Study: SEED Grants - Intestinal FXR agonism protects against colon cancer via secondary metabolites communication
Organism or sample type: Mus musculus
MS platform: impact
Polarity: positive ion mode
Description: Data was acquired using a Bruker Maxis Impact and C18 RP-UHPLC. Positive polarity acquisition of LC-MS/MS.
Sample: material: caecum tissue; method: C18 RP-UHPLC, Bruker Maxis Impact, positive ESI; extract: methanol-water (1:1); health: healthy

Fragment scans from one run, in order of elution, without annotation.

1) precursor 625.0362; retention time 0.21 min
M/Z;Abund
623.0322;360
622.0289;1000
558.0139;45
541.0092;39
540.0052;127
477.9900;63
475.9944;32
455.9854;38
413.9744;31
393.9709;35
331.9529;27

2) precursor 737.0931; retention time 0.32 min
M/Z;Abund
624.0326;26
623.0297;133
622.0295;1000
540.0053;46
116.0713;182

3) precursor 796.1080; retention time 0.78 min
M/Z;Abund
666.5619;32
623.0318;185
622.0305;1000
614.1968;30
573.1808;29
558.0186;30
331.0697;35
330.1469;37
320.0034;29
290.9174;31
176.0887;128
175.0854;980
175.0334;29
159.0706;41
158.0622;277
157.0750;546
156.0641;28
130.0635;74
130.0338;49
119.0687;111
118.1292;48
118.0661;385

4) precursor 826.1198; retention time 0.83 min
M/Z;Abund
623.0325;111
622.0289;1000
205.0965;70
189.0731;48
188.0705;321
146.0598;22

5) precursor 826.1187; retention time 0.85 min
M/Z;Abund
624.0312;20
623.0307;141
622.0291;1000
540.0089;32
205.0970;97
189.0741;49
188.0701;337
146.0597;30

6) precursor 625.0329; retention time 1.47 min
M/Z;Abund
623.0314;281
622.0286;1000
558.0197;45
541.0092;35
540.0062;143
477.9896;53
475.9939;30
455.9880;24
415.9697;24
393.9704;27

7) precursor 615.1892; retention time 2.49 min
M/Z;Abund
390.9544;41
353.9948;46
349.1964;39
338.1071;159
337.1037;1000
335.1447;44
335.0555;47
305.1896;40
303.2362;41
302.0677;39
301.0732;179
269.1116;39
246.8815;44
215.1342;48
204.0503;46
175.0861;50
132.9854;44
130.0894;39
120.0864;48
120.0738;49
110.0731;38
84.0850;58

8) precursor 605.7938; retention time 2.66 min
M/Z;Abund
493.2603;184
490.2163;83
475.2449;87
454.2104;97
381.1745;115
377.1293;171
359.1153;172
341.1087;104
302.1005;110
298.1453;142
290.0947;87
272.0872;107
270.1397;94
244.0943;185
234.1472;149
229.1153;150
226.0848;103
202.1266;239
201.1228;1000
187.0741;118
183.1153;244
173.1278;118

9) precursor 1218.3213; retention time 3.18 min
M/Z;Abund
1218.3163;557
1200.3073;124
1056.2552;89
1040.2582;96
1039.2560;205
1038.2513;324
894.2091;58
878.1986;80
877.2029;172
876.2097;441
732.1597;69
715.1487;141
714.1466;216
570.1054;78
553.1198;61
553.0999;53
552.0974;227
410.0643;50
409.0574;203
408.0529;1000
390.0432;128
127.0367;48

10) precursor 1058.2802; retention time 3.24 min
M/Z;Abund
1058.2760;237
1056.2618;290
1038.2618;44
897.2314;22
896.2299;117
895.2162;47
894.2108;120
877.2063;61
876.2003;145
732.1467;33
715.1553;83
714.1487;151
570.1076;46
554.1013;29
553.0959;100
552.0966;189
410.0513;85
409.0558;207
408.0538;1000
390.0448;71
374.0615;45
348.0879;103

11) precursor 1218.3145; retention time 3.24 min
M/Z;Abund
1218.3179;440
1202.3135;47
1201.3192;67
1200.3000;51
1058.2812;45
1039.2571;127
1038.2512;358
878.1975;124
877.2020;283
876.2039;982
840.1732;54
732.1807;56
715.1499;172
714.1469;449
570.1110;69
553.0982;87
552.0948;488
410.0473;70
409.0562;211
408.0530;1000
391.0484;61
390.0450;98

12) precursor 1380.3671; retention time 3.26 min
M/Z;Abund
1380.3710;378
1363.3875;40
1362.3706;48
1201.3086;95
1200.2998;129
1040.2533;37
1039.2557;99
1038.2601;249
1002.2463;33
878.1988;96
877.2018;227
876.2025;681
732.1576;35
716.1479;101
715.1517;302
714.1462;1000
553.0997;71
552.0966;198
534.0837;138
408.0524;94
391.0449;59
390.0422;205

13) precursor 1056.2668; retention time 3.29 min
M/Z;Abund
1056.2620;470
1040.2590;24
1039.2676;28
1038.2572;79
894.2124;52
878.1987;51
877.2050;146
876.2004;414
732.1541;41
716.1546;34
715.1531;98
714.1461;285
570.1031;72
554.0999;23
553.1005;75
552.0935;272
410.0548;76
409.0548;217
408.0531;1000
390.0421;111
374.0666;38
348.0860;84

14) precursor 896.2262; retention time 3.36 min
M/Z;Abund
896.2276;355
894.2097;166
877.1812;28
876.2044;27
736.1854;36
735.1753;70
734.1748;196
716.1481;22
715.1498;55
714.1506;114
554.0903;23
553.1005;107
552.0973;339
410.0590;55
409.0565;216
408.0531;1000
391.0451;51
390.0405;194
374.0677;78
349.0959;23
348.0863;153

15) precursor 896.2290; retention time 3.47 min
M/Z;Abund
896.2281;615
894.2109;50
734.1781;26
716.1528;102
715.1465;298
714.1495;776
696.1381;40
570.0970;31
554.1027;47
553.1036;99
552.0960;322
536.0896;27
535.0840;136
534.0843;442
409.0552;79
408.0518;372
392.0446;43
391.0451;182
390.0428;1000
375.0688;29
374.0634;68
348.0856;63

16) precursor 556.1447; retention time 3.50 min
M/Z;Abund
556.1442;443
517.3729;40
408.0456;32
394.0840;54
393.0832;294
392.0750;1000
375.0671;40
374.0658;307
350.0912;50
349.0883;201
348.0868;546
344.1519;30
262.0744;44
237.0834;31
233.0504;37
215.1379;30
204.0894;41
190.1153;32
185.0935;39
180.1113;35
159.0909;38
136.0711;30

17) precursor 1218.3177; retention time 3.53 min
M/Z;Abund
1218.3202;553
1200.3025;100
1062.4565;41
1040.2533;72
1039.2639;65
1038.2578;224
1011.1876;44
878.2101;56
877.2023;146
876.2043;529
716.1476;177
715.1556;445
714.1481;1000
697.1600;54
696.1389;100
570.1077;58
554.0976;117
553.0967;131
552.0975;621
549.2432;54
534.0839;100
390.0385;250

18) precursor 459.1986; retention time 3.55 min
M/Z;Abund
399.1765;42
334.1051;25
318.1126;29
316.0973;24
275.0982;47
274.0917;357
197.1311;29
185.1060;57
167.0899;122
166.0859;1000
166.0495;20
144.0827;30
140.0698;31
139.0522;22
130.0656;25
120.0802;26
108.0801;25
106.0631;21
86.0966;22

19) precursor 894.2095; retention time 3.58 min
M/Z;Abund
894.2131;497
878.2028;94
877.1979;56
876.2169;69
716.1520;73
715.1478;235
714.1429;548
696.1156;67
678.1388;62
553.1036;179
552.0956;423
538.6320;63
465.0949;49
412.1074;55
410.0531;102
409.0510;86
408.0530;1000
391.0528;69
390.0387;296
374.0634;220
348.0802;83
155.0839;66

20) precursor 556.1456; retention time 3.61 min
M/Z;Abund
556.1450;1000
554.1254;38
537.3773;15
394.0782;14
393.0788;162
392.0760;660
391.0464;15
390.0393;22
376.0703;15
375.0703;163
374.1305;19
374.0662;620
365.0698;15
356.0717;15
349.0921;92
348.0852;467
315.1382;18
183.1015;15
173.0923;16
153.0704;15

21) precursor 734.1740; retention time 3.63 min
M/Z;Abund
734.1759;343
732.1636;114
714.1455;24
554.1080;22
553.0984;68
552.0928;234
535.0840;22
534.0828;153
474.0655;21
409.0554;156
408.0530;710
392.0443;74
391.0464;234
390.0426;1000
375.0687;80
374.0657;249
349.0846;126
348.0852;265
246.1219;24
242.1481;27
233.1300;25
229.1563;23

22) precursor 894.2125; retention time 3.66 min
M/Z;Abund
894.2152;573
877.2079;38
876.2014;92
716.1532;145
715.1507;282
714.1468;802
696.1459;75
554.1019;142
553.0972;348
552.0955;1000
534.0855;127
410.0484;38
408.0541;209
392.0551;38
391.0409;72
390.0455;449
374.0663;80
348.0924;43
215.1406;71
169.0916;37
136.0734;35
120.0808;43

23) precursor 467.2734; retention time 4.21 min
M/Z;Abund
467.2729;483
464.2982;51
449.2692;112
447.2673;64
423.2841;76
296.1684;53
295.1646;270
227.1471;54
199.1497;50
183.1044;119
162.0902;56
156.0760;95
140.0517;117
139.1095;73
139.0491;1000
137.0947;53
133.0997;55
133.0637;52
121.1030;57
121.0395;115
119.0835;56
109.0995;72

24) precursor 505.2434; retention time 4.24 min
M/Z;Abund
505.2368;45
470.2538;39
463.2386;30
447.2724;35
413.2724;25
395.2687;27
371.2461;26
319.1422;52
309.1546;83
308.1463;288
307.1428;1000
293.1270;28
235.1192;53
234.1096;46
233.1103;55
215.0795;59
203.0805;30
180.0990;33
171.0915;111
154.0671;25
144.0827;27
114.0551;25

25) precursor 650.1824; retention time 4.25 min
M/Z;Abund
650.1836;1000
620.1628;107
619.1582;143
592.1804;224
591.1629;264
590.1777;117
589.1488;79
521.1954;81
518.1277;82
499.2560;82
482.2521;110
481.2390;122
476.1860;81
447.2754;85
353.2465;84
349.2027;79
329.1438;109
323.0904;148
287.1389;100
245.1517;84
230.1537;118
109.1031;125

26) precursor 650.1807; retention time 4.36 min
M/Z;Abund
650.1821;1000
648.1934;73
620.1662;88
619.1683;223
617.1641;46
592.1711;142
591.1650;399
590.1630;44
576.1572;39
560.1387;54
559.1374;102
553.1957;38
546.1384;57
532.1479;62
531.1435;155
529.1367;42
519.1373;102
518.1391;299
501.1304;47
500.1381;38
475.3349;41
337.1093;39

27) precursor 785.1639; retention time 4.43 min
M/Z;Abund
785.1628;821
783.1670;61
740.1599;44
739.1769;43
714.1317;59
699.1340;47
698.1249;84
696.1202;70
666.1609;58
633.1801;56
622.1259;58
621.1284;112
620.1592;67
619.1607;140
618.1553;72
592.1766;41
591.1636;80
590.1604;87
405.2545;75
404.2464;242
403.2453;1000
390.2706;40

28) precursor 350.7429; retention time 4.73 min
M/Z;Abund
349.0899;206
348.0854;1000
347.0727;34
330.0740;216
329.0706;76
326.0734;33
320.0689;30
304.0916;135
303.0665;32
302.0853;91
301.0784;33
287.0686;87
286.0849;48
277.0884;33
276.1043;32
276.0710;36
275.0689;52
261.0772;34
259.0780;31
258.0700;45
202.0714;42
92.0507;36

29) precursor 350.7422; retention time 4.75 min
M/Z;Abund
349.0893;162
348.2486;65
348.0848;1000
338.0748;67
331.0529;66
330.0772;101
329.0630;84
320.0945;59
317.0655;60
307.0722;57
306.0659;56
304.1047;85
303.0637;68
302.0874;71
287.0730;99
275.0670;69
218.0744;59
193.0544;55
151.0565;65
138.0831;54
100.0213;55
93.0597;65

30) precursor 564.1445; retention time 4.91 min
M/Z;Abund
564.1447;1000
562.3594;16
562.1510;27
550.1887;15
507.1343;31
506.1328;122
505.2799;15
505.2369;14
505.1331;515
504.1449;25
503.1310;29
447.1216;19
446.1153;43
425.8594;14
413.2998;39
371.2654;16
320.0190;14
273.1606;14
225.1655;14
180.0969;15
155.0521;15
110.0722;21

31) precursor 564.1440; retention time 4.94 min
M/Z;Abund
564.1436;1000
562.4349;27
562.3236;34
562.1619;42
561.4227;31
544.3663;21
507.1406;64
506.1367;210
505.2199;23
505.1319;610
503.1398;26
501.3699;24
491.1388;24
462.1753;22
447.1063;24
446.1159;43
398.2347;23
361.1749;24
311.2156;31
266.1097;27
257.0934;21
210.0255;21

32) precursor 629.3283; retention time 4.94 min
M/Z;Abund
629.3290;334
614.3228;81
612.3089;103
611.3374;137
611.3044;111
593.3063;99
573.1561;173
482.2390;159
481.2357;76
478.3008;86
464.2373;160
461.2923;254
460.2869;1000
445.2258;109
339.2638;165
321.2571;202
255.0435;86
189.1597;103
189.1225;81
135.1161;83
134.0265;285
122.0261;188

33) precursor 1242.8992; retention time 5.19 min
M/Z;Abund
839.5647;52
835.6097;31
834.6058;79
819.5870;75
818.5856;300
817.5812;569
800.5757;36
799.5712;96
781.5587;21
431.2746;121
428.3259;34
427.3232;201
426.3206;943
409.2924;21
392.2849;35
391.2835;150
375.2780;33
374.2762;270
373.2733;1000
356.2648;112
355.2622;420

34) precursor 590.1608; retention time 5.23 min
M/Z;Abund
590.1613;1000
588.1636;58
533.1536;41
532.1501;186
531.1476;542
529.1523;31
472.1355;35
390.0419;15
358.0697;14

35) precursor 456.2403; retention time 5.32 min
M/Z;Abund
184.1044;154
183.1024;1000
182.0944;103
140.0670;21
107.0860;22
93.0684;29

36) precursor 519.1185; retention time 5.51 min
M/Z;Abund
519.1163;1000
517.3434;18
517.3134;13
516.3491;38
491.1202;13
468.3404;22
467.2663;20
431.2456;30
413.2359;28
376.0773;13
375.0693;99
374.0654;528
358.0746;13
355.2652;12
349.0830;16
348.0861;135
347.0803;15
337.2503;20
209.1295;16
159.1175;12
144.0464;49
132.1006;22

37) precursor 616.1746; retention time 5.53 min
M/Z;Abund
616.1754;1000
614.1789;54
559.1647;20
558.1658;133
557.1614;327
556.1722;8
555.1692;18
499.1547;7
498.1527;24

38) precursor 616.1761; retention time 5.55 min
M/Z;Abund
616.1761;1000
614.1807;62
559.1672;29
558.1655;146
557.1628;415
556.1688;10
555.1671;28
543.1436;9
499.1527;9
498.1499;31

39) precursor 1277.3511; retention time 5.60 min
M/Z;Abund
1234.3555;110
1233.3491;263
1232.3494;493
1231.3406;846
1230.3464;119
937.3169;113
617.1857;161
616.1738;729
615.1723;1000
614.1836;113
580.5742;104
572.1815;210
571.1819;244
318.1389;98
245.1264;103
219.1043;109
205.0930;104
204.0850;152
201.1237;173
201.0878;124
173.1279;124
126.0538;129

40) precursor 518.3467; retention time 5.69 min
M/Z;Abund
518.3478;563
502.3406;54
501.3392;312
500.3369;1000
483.3121;23
482.3184;58
303.2297;63
159.1161;22

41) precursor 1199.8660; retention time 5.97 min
M/Z;Abund
809.5787;22
808.5767;80
807.5732;162
434.2956;63
433.2916;257
417.2868;28
416.2840;251
415.2805;1000
414.2684;85
413.2648;296

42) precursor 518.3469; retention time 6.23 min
M/Z;Abund
518.3477;476
502.3390;75
501.3362;282
500.3366;1000
483.3127;55
482.3338;55
337.2483;36
303.2302;62
247.1700;35
229.1612;26
211.1487;31
207.1377;41
184.0731;434
167.0773;26
166.0878;36
159.1189;28
150.0339;26
138.0537;24
135.1118;25
128.0677;25
110.0618;26
105.0701;33

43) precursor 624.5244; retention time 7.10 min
M/Z;Abund
622.0284;1000
558.0163;45
541.0076;22
540.0060;120
477.9887;49
475.9902;29
455.9846;26
393.9689;25
325.2599;24
324.2577;175
323.2543;899

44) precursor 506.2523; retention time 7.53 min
M/Z;Abund
249.1124;346
159.0807;21
129.0542;75
121.0661;87
119.0495;141
111.0447;26
106.0744;44
105.0706;1000
85.0294;23
83.0498;24

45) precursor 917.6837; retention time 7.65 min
M/Z;Abund
917.6792;112
472.3473;125
471.3402;509
470.3350;1000
469.3274;26
321.2779;32
277.2155;71

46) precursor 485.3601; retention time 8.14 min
M/Z;Abund
485.3583;1000
483.3961;71
482.3664;58
426.3143;56
377.1450;56
337.2268;53
311.9534;54
294.3030;51
270.0648;52
229.9033;50
224.8764;80
207.0407;45
197.1153;73
183.1018;73
178.0944;69
175.0201;44
173.0125;48
160.9867;52
156.9483;57
153.9907;117
153.0263;59
130.0623;49

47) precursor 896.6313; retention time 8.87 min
M/Z;Abund
574.5329;65
573.5325;112
572.5217;837
556.5190;59
555.5208;334
554.5149;1000
537.5117;79
536.5027;231
518.4888;76
504.4961;48
321.9632;51
310.2885;51
309.2328;52
300.2919;112
296.2565;59
282.2789;307
273.2569;56
272.2604;140
264.2719;114
261.2160;49
253.2742;48
109.0340;59

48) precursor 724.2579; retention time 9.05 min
M/Z;Abund
686.2924;24
686.2341;113
685.2300;520
684.2347;365
683.2313;1000
667.1966;44
627.1744;25
101.0712;20

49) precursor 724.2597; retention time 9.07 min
M/Z;Abund
687.2173;23
686.2410;75
685.2304;498
684.3344;22
684.2336;406
683.2349;1000
670.2036;24
669.1987;23
667.2036;69
627.1664;22
415.1120;28
359.0512;23
184.0713;89
101.0712;26

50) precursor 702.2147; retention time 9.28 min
M/Z;Abund
430.0930;64
429.0901;207
371.1028;189
361.0256;91
360.0294;76
359.0252;412
357.0690;159
356.0709;303
355.0691;823
341.0154;97
301.0599;105
299.0615;595
297.0793;102
285.0094;143
281.0515;132
266.9992;96
239.0907;68
225.0419;238
223.0625;235
184.0731;1000
167.0526;59
125.0004;88

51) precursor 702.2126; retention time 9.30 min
M/Z;Abund
431.0795;57
430.0919;80
373.0815;161
372.0994;78
371.1028;63
360.0171;57
359.0291;347
358.0677;48
356.0662;85
355.0704;455
341.0156;102
303.0180;109
299.0600;400
297.0824;65
285.0070;120
281.0533;129
266.9988;76
225.0425;135
223.0642;305
184.0727;1000
167.0559;126
125.0002;59

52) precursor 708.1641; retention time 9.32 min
M/Z;Abund
708.1670;76
706.5045;37
705.5054;36
641.5986;48
479.3980;36
400.1134;44
358.0661;40
355.0664;36
311.9067;40
299.2465;36
299.0685;36
225.0797;44
197.9425;43
185.0799;137
184.0727;1000
136.0698;35
135.9677;36
134.0121;44
126.0040;41
125.0029;47
107.0843;56
86.0930;45

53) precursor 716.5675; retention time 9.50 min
M/Z;Abund
641.5828;22
592.4369;25
537.5137;55
536.5064;102
521.5023;42
520.5051;57
519.5010;102
518.4904;267
506.4883;92
343.2380;23
332.2827;22
282.2817;77
272.2589;31
266.2743;38
265.2725;213
264.2676;1000
253.2725;47
252.2672;190
223.0695;26
190.8987;24
184.0726;372
121.0978;22

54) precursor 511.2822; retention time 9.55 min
M/Z;Abund
477.0728;64
469.3401;61
426.8343;82
385.1507;58
358.7352;53
283.2765;61
283.1161;56
273.2557;54
268.8435;53
203.1759;64
169.9218;56
160.9465;150
144.9443;54
142.9381;1000
138.0577;85
132.0099;71
117.1167;56

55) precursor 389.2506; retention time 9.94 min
M/Z;Abund
389.2521;1000
387.2720;151
387.2269;228
328.8092;51
271.0192;46
265.1312;49
236.0483;46
215.0928;47
199.0334;47
196.8640;60
185.0262;49
184.8883;68
167.0593;53
149.0225;52
141.0897;56
130.1526;58
127.0847;47
80.9546;48

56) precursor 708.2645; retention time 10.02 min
M/Z;Abund
708.2569;46
688.2460;29
687.2395;64
686.2522;45
685.2453;58
671.2548;21
671.2070;70
670.2302;106
669.2341;457
668.7394;34
668.2388;285
667.7391;63
667.2375;1000
653.2061;47
651.2062;113
611.1761;24
433.1222;36
383.0761;34
333.0611;23
333.0262;22
184.0750;39

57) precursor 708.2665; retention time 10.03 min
M/Z;Abund
708.2646;75
687.2587;42
686.2477;42
685.2563;84
670.2372;120
669.2303;531
668.7482;59
668.2433;323
667.2376;1000
651.2093;133
611.1623;44
435.1258;44
433.1489;41
415.1174;34
414.1873;37
385.0838;88
383.0886;36
342.7803;41
334.0767;48
315.0553;44
313.2698;51
285.8117;43

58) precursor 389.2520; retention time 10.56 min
M/Z;Abund
389.2479;1000
387.2746;218
387.2343;260
284.1607;57
273.0688;67
247.0666;64
217.1123;59
215.1206;63
188.9896;68
181.0688;52
162.9940;105
152.0462;57
101.0722;80

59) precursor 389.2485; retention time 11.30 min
M/Z;Abund
389.2513;1000
387.2396;142
271.0909;55
264.1422;57
199.0874;58
193.1289;86
172.9782;51
162.9965;56
90.9802;61

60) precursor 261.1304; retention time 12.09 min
M/Z;Abund
261.1306;1000
246.1241;56
221.1361;48
203.1385;49
201.1461;50
181.0083;59
180.1196;57
179.1223;54
178.0957;56
174.1259;51
163.0934;77
161.1194;52
161.1029;45
150.1059;60
149.1049;47
147.0860;52
146.0679;62
136.0869;74
134.0756;56
133.0680;48
124.1141;55
122.0605;86

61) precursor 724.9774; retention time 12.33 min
M/Z;Abund
724.9758;51
713.9550;51
711.9570;162
704.9640;40
703.9595;504
702.9664;135
701.9612;1000
685.9498;54
684.9551;24
683.9547;185
681.9517;125
663.9468;42
661.9486;25
637.9318;22
619.9337;25
602.0166;62
583.0251;38
582.0206;97
560.9946;32
264.8669;24

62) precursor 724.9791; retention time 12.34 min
M/Z;Abund
713.9547;46
712.9516;29
711.9503;88
704.9689;59
703.9600;414
702.9635;135
701.9612;1000
685.9465;68
684.9567;25
683.9507;208
681.9514;120
677.9557;26
665.9322;21
663.9471;41
661.9479;37
638.9625;21
637.9520;32
619.9441;25
602.0253;47
582.0163;56
562.0050;23
560.9872;23

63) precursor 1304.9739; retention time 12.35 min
M/Z;Abund
1304.9709;152
713.9454;36
711.9595;66
704.9579;49
703.9601;374
702.9605;85
701.9608;1000
685.9460;38
684.9540;27
683.9507;163
681.9454;31

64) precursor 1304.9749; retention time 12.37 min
M/Z;Abund
1304.9701;150
713.9505;49
711.9608;90
704.9564;59
703.9597;410
702.9671;76
702.0591;25
701.9597;1000
701.8934;23
685.9515;68
683.9514;196
622.0198;26
